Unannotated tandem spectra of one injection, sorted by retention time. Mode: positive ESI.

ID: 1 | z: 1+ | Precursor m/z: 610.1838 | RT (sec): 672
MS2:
551.3522 [2]
551.2753 [3]
505.1950 [3]
489.0553 [2]
418.9950 [6]
415.0364 [10]
400.9841 [10]
355.0697 [100]
344.9769 [5]
299.0617 [20]
285.0096 [27]
281.0512 [15]
266.9992 [4]
239.0947 [13]
225.0427 [2]
221.0840 [30]
184.0730 [5]
177.1119 [2]
167.0554 [4]
149.0448 [16]
133.0859 [11]
121.0650 [2]

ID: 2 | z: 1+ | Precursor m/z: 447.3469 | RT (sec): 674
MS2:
441.7299 [8]
439.4032 [17]
431.1617 [22]
430.2617 [19]
429.2886 [100]
415.2914 [11]
411.4208 [16]
403.4628 [7]
402.2551 [8]
401.3829 [11]
391.2349 [6]
389.3732 [8]
387.3351 [13]
384.3090 [10]
371.3463 [5]
365.2022 [6]
359.2769 [5]
345.3551 [7]
341.2142 [8]
311.2895 [71]
307.2122 [20]
300.2483 [12]
289.1235 [60]
273.2501 [63]
165.1574 [6]
149.0694 [5]
141.1078 [41]
85.0929 [15]

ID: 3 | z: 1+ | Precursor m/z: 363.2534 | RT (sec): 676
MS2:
346.2558 [14]
345.2959 [100]
331.2598 [3]
327.2862 [6]
321.3545 [5]
319.3046 [5]
318.2957 [6]
317.2581 [79]
305.3479 [10]
303.1861 [10]
291.3070 [5]
290.2987 [14]
289.3329 [5]
277.2319 [4]
275.2682 [3]
265.2760 [21]
261.2534 [3]
253.2397 [5]
249.1836 [3]
247.1230 [68]
237.1372 [4]
222.2089 [3]
219.2613 [4]
199.1952 [8]
195.2385 [5]
149.0204 [17]
123.1509 [5]
99.0609 [36]

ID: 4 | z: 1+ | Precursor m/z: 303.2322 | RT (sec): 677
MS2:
286.2242 [2]
285.2408 [100]
267.2066 [34]
257.1822 [9]
247.2563 [5]
243.3031 [5]
241.2922 [3]
233.1582 [7]
221.1609 [4]
219.0997 [4]
215.1543 [4]
207.1385 [2]
205.1519 [3]
203.2417 [2]
201.1288 [13]
197.1575 [2]
189.1170 [4]
187.1300 [4]
183.1570 [6]
167.1344 [2]
149.1630 [3]

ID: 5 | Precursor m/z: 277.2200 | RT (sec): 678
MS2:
259.2056 [100]
249.3014 [9]
241.2091 [44]
235.2232 [8]
231.1899 [23]
221.1539 [35]
217.2490 [10]
207.1457 [13]
203.0961 [6]
195.2358 [10]
179.1438 [54]
177.1395 [10]
175.1655 [9]
173.1825 [7]
165.1579 [30]
163.1381 [21]
161.1548 [18]
155.0984 [28]
151.0869 [12]
149.0971 [39]
147.0920 [8]
146.1167 [17]
137.1112 [7]
135.0747 [30]
123.0652 [6]
121.0583 [15]
109.0673 [7]
95.0978 [6]

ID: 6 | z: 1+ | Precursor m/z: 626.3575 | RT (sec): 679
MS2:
599.5546 [30]
528.4327 [13]
522.1555 [24]
488.3628 [28]
388.8742 [13]
300.2780 [37]
251.0205 [10]
184.0733 [33]
177.1122 [21]
162.8401 [11]
155.9904 [13]
133.0858 [100]
106.9464 [15]
104.8993 [10]
103.0394 [21]

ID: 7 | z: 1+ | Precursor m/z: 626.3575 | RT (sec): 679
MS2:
620.5582 [7]
618.5928 [30]
617.7930 [100]
609.5019 [33]
608.5633 [58]
604.5804 [10]
603.9565 [18]
599.7051 [11]
594.4955 [7]
591.6991 [11]
590.7198 [12]
586.8282 [64]
581.5881 [10]
577.8467 [7]
573.5504 [14]
570.8600 [15]
568.4196 [10]
566.5762 [8]
563.3592 [14]
547.8252 [14]
546.6021 [45]
538.3696 [7]
521.2389 [81]
488.5290 [10]
485.4632 [9]
441.4616 [7]
397.1251 [7]
372.4593 [9]

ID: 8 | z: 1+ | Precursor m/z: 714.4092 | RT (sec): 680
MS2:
596.0604 [18]
571.8521 [15]
493.8197 [21]
348.7112 [15]
291.2322 [21]
274.8439 [18]
269.8482 [15]
247.2047 [27]
245.0400 [15]
184.0736 [35]
133.0858 [100]
118.9307 [15]
101.0418 [14]

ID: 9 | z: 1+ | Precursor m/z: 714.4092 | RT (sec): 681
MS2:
706.8022 [16]
705.9081 [36]
702.6849 [12]
697.4973 [53]
696.4543 [64]
692.6545 [12]
680.6962 [11]
679.4128 [17]
678.3766 [18]
674.9982 [45]
669.5150 [16]
667.2482 [76]
662.7672 [10]
658.9547 [13]
656.6801 [25]
651.5951 [12]
634.6173 [100]
614.5144 [10]
600.4741 [11]
599.6862 [11]
589.5967 [22]
529.5137 [15]
523.3338 [14]
450.0175 [10]
441.4151 [10]
372.2380 [11]
330.6658 [14]
319.2188 [14]

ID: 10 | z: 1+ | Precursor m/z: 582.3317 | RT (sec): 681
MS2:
564.3084 [2]
523.2428 [4]
495.1852 [4]
184.0731 [100]
133.0857 [11]
104.1070 [41]

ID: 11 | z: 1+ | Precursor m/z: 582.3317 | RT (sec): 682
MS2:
576.4167 [2]
574.2020 [36]
573.3169 [10]
565.4880 [7]
564.4685 [23]
560.2222 [2]
547.5837 [3]
546.6287 [3]
524.4939 [3]
523.4589 [4]
504.1162 [4]
502.5097 [100]
501.8805 [5]
495.3880 [2]
184.0739 [13]

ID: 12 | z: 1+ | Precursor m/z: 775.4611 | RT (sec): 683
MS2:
767.6746 [32]
766.8470 [69]
766.0424 [16]
759.1570 [14]
758.4229 [54]
757.5608 [100]
744.5682 [16]
741.6210 [24]
740.6198 [15]
739.5538 [10]
717.4546 [16]
715.5355 [14]
681.0206 [9]
679.1661 [10]
677.7261 [17]
669.8257 [30]
652.7830 [14]
647.7504 [12]
608.5596 [21]
548.5330 [12]
536.9219 [10]
529.2372 [10]
515.4124 [12]
503.1544 [16]
485.4955 [10]
476.1668 [12]
309.8121 [13]
251.7646 [19]

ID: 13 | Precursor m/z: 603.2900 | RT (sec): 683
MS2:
595.6061 [4]
594.6987 [17]
586.5107 [13]
585.4367 [50]
584.7914 [4]
545.4263 [6]
523.3781 [4]
498.2830 [4]
490.5972 [9]
489.5453 [8]
465.3076 [4]
463.4804 [8]
462.5182 [5]
449.3638 [5]
441.3974 [13]
415.1934 [3]
361.3497 [100]
343.3380 [7]
335.0878 [12]
317.1059 [27]
299.0564 [4]
287.2685 [58]
269.2716 [73]
261.1353 [3]
259.3256 [5]
203.2233 [5]
189.1888 [5]
155.0704 [3]

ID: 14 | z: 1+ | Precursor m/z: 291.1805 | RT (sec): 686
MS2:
274.1930 [3]
273.2036 [27]
255.2656 [5]
249.2568 [3]
247.3037 [7]
245.2439 [5]
235.0909 [100]
233.1956 [4]
231.2039 [2]
221.1838 [5]
209.1736 [2]
207.1571 [4]
193.1239 [2]
191.1636 [3]
189.1859 [3]
179.0487 [26]
177.2172 [5]
173.1137 [4]
169.1372 [5]
167.1722 [2]
165.1858 [3]
163.1267 [7]
149.1231 [5]
135.1468 [3]

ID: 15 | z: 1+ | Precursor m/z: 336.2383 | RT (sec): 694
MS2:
319.3220 [15]
318.2987 [100]
304.3567 [4]
301.3417 [4]
300.2938 [6]
293.3303 [2]
291.2078 [84]
290.2586 [7]
278.3045 [3]
276.3472 [2]
273.2431 [2]
264.3204 [2]
262.2888 [3]
261.2415 [3]
237.2343 [3]
236.2954 [4]
235.1506 [6]
220.1910 [2]
169.1700 [2]
168.0957 [11]
165.1904 [3]

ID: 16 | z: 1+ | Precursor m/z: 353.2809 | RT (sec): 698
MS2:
335.3558 [100]
321.2726 [3]
317.3525 [12]
309.3165 [3]
297.2811 [3]
295.3244 [6]
290.3590 [3]
279.1508 [6]
269.2502 [3]
265.2343 [5]
255.1267 [3]
251.2916 [3]
243.2485 [3]
237.2951 [2]
231.1936 [10]
230.2407 [13]
225.2554 [4]
211.2573 [3]
191.1548 [2]
179.1061 [3]
149.1501 [2]

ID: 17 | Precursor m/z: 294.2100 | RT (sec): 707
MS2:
294.2114 [13]
277.2154 [4]
277.1766 [4]
276.2323 [2]
221.1169 [100]
203.1062 [34]
175.1114 [2]
165.0550 [2]
161.0959 [9]

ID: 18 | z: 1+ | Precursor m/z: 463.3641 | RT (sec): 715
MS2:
457.7513 [7]
454.7960 [28]
452.3069 [4]
446.2734 [56]
445.3896 [72]
431.2883 [6]
428.5237 [6]
427.5044 [10]
419.3715 [9]
418.3395 [29]
417.3956 [10]
405.3878 [12]
403.2953 [7]
401.4230 [6]
400.3083 [7]
391.3856 [3]
378.3413 [4]
376.3188 [100]
374.3396 [4]
370.9824 [15]
365.2953 [11]
350.2741 [5]
344.3089 [6]
343.2205 [4]
300.3469 [6]
278.2394 [6]
243.2973 [4]
184.1226 [20]

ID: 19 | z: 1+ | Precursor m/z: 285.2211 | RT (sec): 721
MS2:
268.2863 [4]
267.2829 [100]
257.3004 [5]
243.2614 [3]
241.2506 [10]
229.2404 [3]
225.2333 [4]
215.2256 [9]
213.2702 [2]
211.1985 [5]
201.2166 [23]
197.1986 [7]
185.1402 [3]
183.1855 [7]
173.1768 [3]
171.1433 [6]
157.1371 [2]
145.1762 [3]

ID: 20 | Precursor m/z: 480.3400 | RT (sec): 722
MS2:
415.2519 [4]
371.2264 [6]
327.2015 [8]
322.2254 [3]
291.2313 [4]
283.1745 [16]
273.2222 [6]
247.2059 [4]
239.1490 [13]
221.1383 [9]
203.1534 [4]
199.1246 [6]
195.1223 [4]
191.1061 [7]
184.0730 [19]
177.1118 [36]
175.0967 [6]
173.0956 [4]
167.9935 [8]
165.0902 [3]
155.0985 [5]
147.0803 [11]
146.0930 [3]
133.0858 [100]
131.0700 [8]
124.0804 [8]
121.0647 [3]
102.0674 [8]

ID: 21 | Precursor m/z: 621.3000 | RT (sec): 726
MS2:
615.2668 [52]
613.2775 [3]
610.4506 [2]
609.5946 [13]
604.7144 [2]
603.3792 [5]
600.7750 [4]
585.7943 [6]
579.9309 [2]
573.9489 [18]
573.1599 [100]
567.8406 [3]
550.9367 [2]
418.0534 [5]
408.9556 [3]
404.1057 [2]
397.6667 [3]
389.1066 [3]
374.3802 [4]
361.4210 [7]
353.9148 [2]
353.0427 [3]
335.2961 [4]
321.0714 [4]
318.3677 [3]
308.9343 [2]
291.3428 [3]
230.0750 [4]

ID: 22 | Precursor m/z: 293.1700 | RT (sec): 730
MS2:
276.1999 [5]
275.3087 [61]
265.2187 [6]
257.2812 [9]
251.3106 [2]
249.2817 [4]
247.2377 [6]
239.2774 [2]
237.1622 [27]
235.2401 [5]
233.2185 [2]
223.1758 [4]
219.2497 [3]
211.2448 [4]
167.1164 [11]
149.0821 [52]
127.1011 [80]
123.1139 [3]
109.1249 [100]

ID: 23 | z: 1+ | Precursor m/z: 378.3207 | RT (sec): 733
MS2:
361.3265 [100]
289.1901 [26]
145.0844 [19]
73.0948 [3]

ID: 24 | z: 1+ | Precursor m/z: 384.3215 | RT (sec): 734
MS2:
366.3896 [22]
271.3202 [100]
170.1426 [6]
169.1943 [12]
155.1277 [3]
96.1190 [2]

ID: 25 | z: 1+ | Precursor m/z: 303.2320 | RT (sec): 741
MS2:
285.2684 [100]
267.2554 [30]
257.2593 [7]
247.2118 [3]
243.2505 [4]
233.2946 [6]
221.1845 [3]
219.1546 [4]
215.2322 [3]
211.1804 [2]
205.1514 [3]
201.1698 [14]
187.1654 [3]
183.1971 [5]
175.1854 [3]
167.1456 [3]
149.1709 [3]

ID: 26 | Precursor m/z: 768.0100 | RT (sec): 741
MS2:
335.2587 [2]
293.2361 [3]
292.2346 [17]
291.2315 [26]
274.2242 [3]
273.2208 [4]
248.2089 [11]
247.2054 [23]
221.1390 [5]
193.1205 [3]
191.1071 [3]
178.1155 [6]
177.1118 [30]
175.0963 [8]
165.0908 [9]
149.0953 [4]
147.0801 [7]
146.0933 [3]
134.0890 [14]
133.0858 [100]
131.0702 [14]
124.0803 [6]
122.0679 [3]
121.0647 [14]
117.0911 [9]
113.0595 [6]
102.0676 [9]
90.0630 [8]

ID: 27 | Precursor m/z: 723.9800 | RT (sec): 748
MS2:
293.2367 [3]
292.2343 [14]
291.2316 [24]
274.2253 [2]
273.2222 [4]
248.2086 [9]
247.2053 [21]
221.1377 [5]
209.1160 [4]
199.1238 [3]
191.1062 [3]
178.1158 [6]
177.1119 [31]
175.0965 [9]
166.0944 [3]
165.0907 [11]
149.0953 [3]
147.0803 [9]
134.0892 [12]
133.0858 [100]
131.0703 [13]
124.0807 [5]
122.0683 [3]
121.0647 [15]
117.0913 [5]
113.0596 [3]
102.0677 [8]
90.0629 [10]

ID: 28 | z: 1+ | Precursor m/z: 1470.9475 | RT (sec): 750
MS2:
1297.6904 [5]
1295.5363 [7]
1257.0898 [4]
1256.9463 [4]
1243.9014 [5]
938.0929 [4]
817.6144 [4]
789.2798 [4]
578.8716 [4]
291.2320 [53]
289.2522 [6]
273.2193 [4]
247.2055 [72]
177.1122 [15]
175.0961 [4]
165.0910 [10]
163.1124 [8]
149.0955 [10]
147.0801 [14]
135.0802 [9]
133.0858 [100]
131.0703 [11]
121.0648 [19]
119.0834 [4]
117.0912 [12]
115.0760 [4]
113.0598 [9]
91.0547 [4]

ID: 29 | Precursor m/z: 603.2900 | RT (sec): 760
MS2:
595.1263 [3]
594.4849 [4]
585.3682 [51]
449.3575 [4]
441.3078 [13]
415.3147 [3]
361.3120 [100]
343.3602 [5]
335.1060 [11]
325.3773 [2]
317.1044 [22]
299.1555 [3]
287.2644 [55]
269.2582 [69]
261.0573 [2]
259.2671 [3]
203.2349 [3]
189.1865 [4]
155.0022 [4]

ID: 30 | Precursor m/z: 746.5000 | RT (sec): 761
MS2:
376.0586 [3]
293.2376 [6]
292.2353 [15]
291.2321 [25]
285.1176 [3]
274.2240 [3]
273.2260 [3]
249.2111 [4]
248.2081 [12]
247.2058 [16]
221.1373 [6]
178.1152 [12]
177.1117 [29]
175.0961 [9]
166.0950 [3]
165.0905 [13]
149.0961 [6]
148.0839 [3]
147.0801 [6]
137.9233 [3]
135.0904 [6]
134.0891 [20]
133.0858 [100]
131.0701 [15]
121.0647 [12]
117.0907 [8]
102.0676 [8]
90.0632 [11]

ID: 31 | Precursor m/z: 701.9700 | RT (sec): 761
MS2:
443.1867 [3]
381.1679 [9]
293.2417 [4]
292.2349 [17]
291.2315 [23]
249.2122 [7]
248.2086 [17]
247.2053 [38]
209.1167 [4]
178.1146 [5]
177.1116 [21]
175.0966 [5]
166.0939 [4]
165.0906 [16]
163.1118 [6]
149.0956 [5]
147.0800 [13]
135.0802 [6]
134.0889 [15]
133.0858 [100]
131.0703 [11]
124.0804 [6]
122.0683 [5]
121.0647 [30]
117.0906 [7]
113.0597 [3]
102.0673 [12]
90.0631 [13]

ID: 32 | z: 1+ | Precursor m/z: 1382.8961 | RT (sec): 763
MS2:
1297.4893 [4]
1295.6710 [8]
291.2317 [57]
289.2511 [4]
273.2203 [7]
261.2225 [3]
247.2053 [73]
209.1176 [3]
193.1216 [5]
191.1078 [5]
189.1269 [3]
177.1118 [16]
175.0962 [6]
165.0907 [9]
163.1116 [9]
159.1023 [3]
149.0961 [10]
147.0804 [18]
135.0802 [7]
133.0858 [100]
131.0699 [15]
121.0647 [20]
119.0849 [3]
117.0909 [12]
115.0748 [4]
113.0596 [8]
93.0698 [3]
91.0539 [3]

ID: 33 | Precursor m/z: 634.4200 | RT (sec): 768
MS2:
626.1210 [100]
617.5127 [6]
586.9188 [10]
563.0573 [13]
397.0175 [2]
374.8802 [2]
352.9205 [3]
330.8000 [3]

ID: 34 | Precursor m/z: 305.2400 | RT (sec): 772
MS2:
287.2931 [100]
286.3032 [7]
285.2890 [8]
269.2878 [26]
268.2236 [3]
263.2433 [3]
259.2339 [8]
249.2003 [10]
245.2328 [4]
241.2202 [2]
235.2229 [11]
223.1966 [6]
221.1989 [7]
217.2419 [2]
209.2205 [3]
207.1613 [6]
205.2492 [3]
203.1693 [7]
202.1510 [5]
201.2058 [3]
195.2389 [2]
191.1866 [4]
189.2051 [4]
187.1081 [2]
185.1405 [3]
177.1866 [9]
175.2012 [4]
149.1293 [4]

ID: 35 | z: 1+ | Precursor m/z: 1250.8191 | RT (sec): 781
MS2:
1086.7451 [2]
942.2847 [3]
634.6346 [2]
459.9207 [2]
291.2321 [59]
289.2531 [5]
288.7874 [2]
273.2222 [7]
247.2054 [72]
209.1149 [3]
193.1217 [5]
191.1056 [6]
189.1289 [3]
177.1119 [17]
175.0968 [7]
167.1096 [2]
165.0908 [11]
163.1115 [10]
159.1017 [4]
149.0960 [7]
147.0803 [19]
135.0803 [6]
133.0859 [100]
131.0701 [17]
121.0648 [19]
119.0487 [4]
117.0909 [13]
113.0604 [4]

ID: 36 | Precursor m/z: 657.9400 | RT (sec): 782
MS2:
407.0545 [2]
293.2376 [4]
292.2349 [18]
291.2317 [20]
274.2285 [2]
273.2223 [4]
255.1583 [2]
248.2084 [11]
247.2054 [19]
221.1382 [8]
178.1153 [8]
177.1118 [32]
175.0963 [9]
165.0916 [10]
155.0999 [3]
149.0965 [4]
147.0798 [7]
135.0895 [4]
135.0809 [2]
134.0892 [18]
133.0858 [100]
131.0703 [13]
124.0807 [2]
122.0678 [4]
121.0649 [16]
117.0906 [6]
102.0675 [7]
90.0634 [9]

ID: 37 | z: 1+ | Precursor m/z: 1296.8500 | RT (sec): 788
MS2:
1233.6132 [4]
293.2381 [3]
292.2359 [18]
291.2318 [39]
289.2531 [3]
273.2206 [5]
249.2127 [5]
248.2089 [27]
247.2055 [48]
191.1059 [5]
178.1158 [4]
177.1118 [14]
175.1119 [3]
175.0965 [6]
166.0932 [3]
165.0911 [6]
163.1109 [6]
149.0959 [10]
148.0837 [6]
147.0801 [17]
135.0808 [5]
134.0893 [14]
133.0859 [100]
131.0703 [16]
121.0649 [16]
117.0913 [15]
113.0601 [5]
90.0632 [12]

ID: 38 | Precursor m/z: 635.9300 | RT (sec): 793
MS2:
379.1163 [3]
368.4272 [3]
292.2349 [20]
291.2319 [24]
275.8735 [3]
248.2081 [10]
247.2053 [21]
221.1375 [6]
199.1256 [4]
180.0129 [3]
179.8482 [3]
178.1153 [6]
177.1122 [33]
175.0961 [11]
165.0910 [15]
149.0969 [5]
147.0805 [11]
135.0905 [3]
134.0891 [21]
133.0858 [100]
131.0702 [15]
126.9359 [3]
124.0813 [6]
121.0647 [16]
117.0911 [9]
90.0631 [8]

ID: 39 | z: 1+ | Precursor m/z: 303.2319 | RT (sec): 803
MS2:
285.2412 [100]
267.2259 [30]
257.1766 [10]
247.2370 [3]
243.1930 [5]
241.2747 [2]
233.1444 [4]
229.1438 [2]
221.1537 [3]
219.1266 [3]
215.1425 [3]
205.2206 [2]
201.1398 [13]
197.1352 [3]
189.1146 [4]
187.1938 [4]
183.1707 [4]
175.1718 [4]
173.1839 [2]
167.1665 [3]
149.1949 [2]
135.1347 [2]

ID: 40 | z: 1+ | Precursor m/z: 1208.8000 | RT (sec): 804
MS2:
293.2388 [5]
292.2350 [26]
291.2318 [34]
289.2525 [3]
274.2240 [4]
273.2220 [4]
261.2145 [3]
249.2123 [5]
248.2086 [28]
247.2054 [46]
191.1079 [3]
178.1152 [4]
177.1115 [15]
175.0963 [8]
165.0905 [7]
163.1116 [5]
149.0958 [12]
147.0801 [15]
135.0802 [5]
134.0890 [16]
133.0858 [100]
131.0704 [11]
122.0679 [5]
121.0648 [16]
117.0909 [10]
115.0753 [3]
113.0601 [5]
90.0630 [14]

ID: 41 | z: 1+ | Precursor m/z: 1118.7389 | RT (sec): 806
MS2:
825.0591 [4]
822.4005 [3]
684.9776 [3]
480.3453 [4]
391.1157 [4]
364.2389 [3]
310.6703 [3]
291.2315 [57]
289.2516 [4]
281.0619 [3]
273.2220 [5]
247.2054 [68]
245.1348 [4]
209.1126 [4]
193.1222 [4]
177.1120 [19]
165.0905 [6]
163.1111 [7]
160.9405 [3]
149.0960 [9]
147.0804 [17]
135.0797 [4]
133.0859 [100]
131.0706 [13]
130.0727 [3]
121.0645 [14]
117.0912 [8]
113.0597 [5]

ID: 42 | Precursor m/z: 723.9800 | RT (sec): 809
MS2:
335.2608 [2]
293.2378 [2]
292.2343 [15]
291.2317 [23]
273.2212 [3]
248.2085 [9]
247.2051 [20]
221.1373 [5]
209.1172 [4]
193.1219 [3]
178.1152 [5]
177.1117 [31]
175.0962 [10]
166.0950 [3]
165.0907 [12]
149.0957 [4]
147.0803 [6]
146.0933 [3]
135.0888 [2]
135.0810 [3]
134.0892 [17]
133.0858 [100]
131.0700 [14]
122.0676 [2]
121.0646 [14]
117.0912 [7]
102.0676 [6]
90.0632 [8]

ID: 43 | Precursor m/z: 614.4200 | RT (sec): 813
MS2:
614.4271 [5]
539.5677 [5]
493.8869 [4]
381.2699 [4]
368.2343 [4]
341.4018 [4]
293.2371 [7]
292.2360 [19]
291.2319 [23]
248.2090 [18]
247.2048 [17]
221.1390 [5]
178.1154 [6]
177.1117 [28]
175.0956 [7]
171.8655 [4]
166.0942 [8]
165.0908 [18]
147.0796 [7]
135.0904 [6]
134.0890 [24]
133.0858 [100]
131.0698 [11]
126.0037 [4]
122.0682 [7]
121.0647 [26]
102.0676 [5]
90.0630 [19]

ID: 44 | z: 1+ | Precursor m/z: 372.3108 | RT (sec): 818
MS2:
355.3351 [3]
354.4023 [5]
327.3059 [3]
313.3135 [100]
309.3102 [2]
85.0757 [14]

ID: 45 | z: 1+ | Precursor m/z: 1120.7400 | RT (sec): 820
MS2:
1051.5045 [3]
873.1295 [4]
736.1547 [4]
696.1071 [4]
693.4789 [4]
618.2263 [4]
557.0005 [3]
429.7837 [3]
363.1207 [3]
323.1857 [4]
301.0063 [4]
292.2347 [26]
291.2317 [36]
248.2088 [31]
247.2050 [51]
177.1114 [9]
165.0907 [8]
149.0953 [8]
148.0845 [6]
147.0802 [22]
135.0817 [5]
134.0888 [19]
133.0858 [100]
131.0702 [11]
122.0669 [6]
121.0647 [20]
117.0908 [5]
90.0635 [14]

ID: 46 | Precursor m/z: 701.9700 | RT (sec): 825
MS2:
293.2398 [3]
292.2346 [15]
291.2311 [22]
273.2206 [3]
265.1615 [4]
248.2085 [9]
247.2051 [20]
221.1381 [6]
211.1319 [2]
191.1054 [3]
184.0724 [3]
178.1153 [6]
177.1119 [26]
175.0964 [10]
166.0942 [4]
165.0903 [9]
149.0964 [5]
147.0802 [10]
134.0891 [14]
133.0857 [100]
131.0700 [16]
124.0801 [5]
122.0675 [4]
121.0646 [16]
117.0906 [7]
113.0595 [3]
102.0674 [6]
90.0630 [10]

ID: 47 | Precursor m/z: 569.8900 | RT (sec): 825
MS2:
483.2462 [6]
293.2408 [3]
292.2348 [17]
291.2318 [20]
248.2086 [10]
247.2049 [20]
222.1413 [3]
221.1385 [7]
209.1164 [4]
207.9975 [7]
199.1239 [3]
193.1217 [3]
178.1143 [8]
177.1118 [34]
175.0961 [9]
166.0931 [5]
165.0907 [19]
147.0796 [6]
134.0888 [16]
133.0857 [100]
132.0745 [4]
131.0703 [11]
124.0802 [4]
122.0685 [5]
121.0645 [24]
117.0908 [5]
102.0676 [10]
90.0630 [11]

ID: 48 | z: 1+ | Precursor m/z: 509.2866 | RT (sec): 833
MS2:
504.8926 [8]
504.1617 [4]
503.4904 [15]
501.5070 [18]
500.8647 [75]
497.7178 [4]
492.5184 [37]
491.4621 [93]
490.7409 [5]
477.5154 [3]
473.4470 [19]
464.7460 [6]
451.3275 [14]
450.5203 [9]
449.3954 [10]
438.2373 [15]
425.3954 [3]
416.9097 [37]
416.0134 [100]
409.3796 [5]
408.3619 [9]
407.1317 [6]
367.0272 [4]
351.0457 [4]
343.3088 [5]
229.9875 [3]
221.2558 [4]
197.2368 [3]

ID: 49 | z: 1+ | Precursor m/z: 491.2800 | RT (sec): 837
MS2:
482.5092 [19]
474.4664 [9]
473.3731 [100]
456.4340 [2]
455.4459 [4]
446.3751 [4]
443.4305 [6]
435.3804 [15]
433.2113 [4]
432.2944 [41]
431.3105 [8]
417.2825 [14]
337.3374 [21]
263.3174 [5]
229.2538 [3]
116.0593 [9]
105.1243 [3]

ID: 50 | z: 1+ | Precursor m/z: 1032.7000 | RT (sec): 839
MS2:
293.2380 [10]
292.2352 [29]
291.2318 [37]
274.2242 [4]
273.2212 [4]
249.2114 [8]
248.2087 [27]
247.2054 [43]
193.1224 [4]
191.1069 [5]
178.1150 [4]
177.1117 [16]
175.0963 [6]
166.0942 [4]
165.0909 [11]
163.1118 [5]
150.0997 [4]
149.0958 [9]
148.0837 [5]
147.0803 [15]
135.0815 [4]
134.0892 [20]
133.0859 [100]
131.0702 [13]
122.0679 [5]
121.0648 [14]
117.0910 [5]
90.0631 [13]

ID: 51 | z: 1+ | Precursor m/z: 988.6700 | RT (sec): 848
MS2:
753.8433 [4]
735.4034 [5]
534.6862 [4]
474.6841 [5]
335.4008 [4]
323.1367 [4]
293.2386 [9]
292.2346 [25]
291.2312 [36]
265.0520 [5]
260.7104 [4]
248.2088 [27]
247.2054 [37]
239.1616 [5]
194.0653 [5]
184.0732 [27]
178.1122 [5]
177.8853 [4]
177.1118 [10]
165.0911 [6]
149.0957 [8]
147.0806 [11]
134.0893 [13]
133.0859 [100]
131.0701 [15]
121.0647 [13]
90.0633 [14]

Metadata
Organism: Mus musculus; MERS coronavirus
Instrument: LTQ Orbitrap Velos
Preparation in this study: MPLEx chloroform/methanol extraction of lung homogenate; lipid (organic) phase analysed by LC-MS/MS on an LTQ Orbitrap Velos, positive mode, HSS T3 column.
Material: lung
Time: day 4
Treatment: icMERS-CoV MA1 infection, 5x10^6 pfu
Strain: C57BL/6J-hDPP4
Dose: 5x10^6 pfu
Method: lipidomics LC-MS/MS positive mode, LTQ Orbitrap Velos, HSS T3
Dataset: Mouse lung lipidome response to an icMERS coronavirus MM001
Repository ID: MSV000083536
